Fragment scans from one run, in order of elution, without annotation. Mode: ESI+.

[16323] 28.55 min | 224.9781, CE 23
<peaks>
- 224.9778 Th / 100
- 216.1557 Th / 66
- 88.9780 Th / 91
- 79.0568 Th / 55
</peaks>

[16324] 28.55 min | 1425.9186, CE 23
<peaks>
- 874.9249 Th / 100
- 743.3632 Th / 97
- 687.1630 Th / 91
- 410.0248 Th / 89
- 207.0312 Th / 90
</peaks>

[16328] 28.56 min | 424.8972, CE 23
<peaks>
- 368.1727 Th / 96
- 230.8346 Th / 88
- 92.8998 Th / 100
</peaks>

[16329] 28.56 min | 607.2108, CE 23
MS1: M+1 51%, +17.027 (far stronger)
<peaks>
- 510.9825 Th / 92
- 379.9253 Th / 82
- 284.2929 Th / 87
- 237.1738 Th / 86
- 175.8607 Th / 84
- 154.9322 Th / 80
- 128.8891 Th / 100
</peaks>

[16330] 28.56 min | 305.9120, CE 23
<peaks>
- 247.1732 Th / 100
- 226.0053 Th / 82
- 191.8919 Th / 77
- 173.8222 Th / 86
- 67.8811 Th / 92
- 60.0612 Th / 77
</peaks>

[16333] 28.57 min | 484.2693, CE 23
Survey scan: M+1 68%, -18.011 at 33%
<peaks>
- 231.0135 Th / 91
- 190.4496 Th / 96
- 107.8380 Th / 87
- 95.4191 Th / 84
- 87.6114 Th / 81
- 71.4257 Th / 97
- 54.0011 Th / 100
</peaks>

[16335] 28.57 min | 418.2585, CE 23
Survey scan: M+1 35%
<peaks>
- 404.5780 Th / 86
- 279.5725 Th / 80
- 258.0747 Th / 100
- 135.5617 Th / 90
- 113.0080 Th / 84
- 76.8035 Th / 82
- 73.4746 Th / 82
- 57.5873 Th / 79
</peaks>

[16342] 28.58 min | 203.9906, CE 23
<peaks>
- 203.9907 Th / 100
- 115.8461 Th / 16
- 91.1094 Th / 11
</peaks>

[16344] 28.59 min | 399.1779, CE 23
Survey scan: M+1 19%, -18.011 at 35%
<peaks>
- 399.1777 Th / 100
- 344.1432 Th / 2
- 343.0826 Th / 2
- 295.0617 Th / 2
- 277.2150 Th / 2
- 262.7059 Th / 2
- 220.2809 Th / 2
- 195.7699 Th / 2
- 102.9754 Th / 2
</peaks>

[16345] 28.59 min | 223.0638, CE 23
<peaks>
- 223.0635 Th / 100
- 165.0772 Th / 15
- 63.9568 Th / 12
- 57.0308 Th / 13
</peaks>

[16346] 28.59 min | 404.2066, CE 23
<peaks>
- 209.8132 Th / 100
- 171.1300 Th / 75
- 165.8985 Th / 76
- 72.9930 Th / 93
</peaks>

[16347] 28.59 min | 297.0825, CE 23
<peaks>
- 243.3779 Th / 97
- 94.0741 Th / 100
- 77.9760 Th / 96
- 70.3089 Th / 85
</peaks>

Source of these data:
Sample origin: Homo sapiens
Instrument: Thermo Orbitrap Exploris 240
Study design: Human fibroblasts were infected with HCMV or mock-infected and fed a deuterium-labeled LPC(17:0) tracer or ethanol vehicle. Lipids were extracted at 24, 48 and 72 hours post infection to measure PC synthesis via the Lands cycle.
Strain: HFF-hTERT fibroblasts
Time: 48 hours post infection
Treatment: mock infection
Material: cultured fibroblast cells
Sample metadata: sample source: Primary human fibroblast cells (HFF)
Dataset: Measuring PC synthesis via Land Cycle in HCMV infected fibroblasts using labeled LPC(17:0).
